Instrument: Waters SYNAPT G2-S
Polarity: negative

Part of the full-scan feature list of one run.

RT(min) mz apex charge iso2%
0.12 240.930 2.7e2 - -
0.14 412.793 3.5e2 - -
0.14 245.897 2.2e2 - -
0.17 374.903 2.7e2 - -
0.17 178.051 2.3e2 - -
0.17 586.847 2.3e2 - -
0.19 550.801 3.1e2 - -
0.19 439.821 2.4e2 - -
0.19 618.795 2.0e2 - -
0.19 716.713 1.9e2 - -
0.19 718.853 1.7e2 - -
0.22 329.873 2.2e2 - -
0.22 237.870 2.2e2 - -
0.22 461.803 2.0e2 - -
0.24 230.881 3.5e2 - -
0.24 236.871 2.3e2 - -
0.24 502.902 2.0e2 - -
0.25 524.846 2.4e2 - -
0.25 376.904 2.2e2 - -
0.25 308.917 2.2e2 - -
0.25 242.907 2.0e2 - -
0.27 195.906 5.5e2 - -
0.27 245.891 2.7e2 - -
0.27 738.801 2.4e2 - -
0.27 359.876 2.0e2 - -
0.27 499.788 1.8e2 - -
0.29 290.894 5.6e2 - -
0.29 341.867 2.9e2 - -
0.29 580.777 2.3e2 - -
0.29 232.915 2.3e2 - -
0.29 365.886 2.0e2 - -
0.29 708.707 1.8e2 - -
0.29 229.892 1.7e2 - -
0.31 512.857 3.4e2 - -
0.31 738.697 3.0e2 - -
0.32 178.949 2.7e2 - -
0.32 580.845 2.7e2 - -
0.32 248.859 2.4e2 - -
0.32 250.840 2.2e2 - -
0.32 284.267 2.1e2 - -
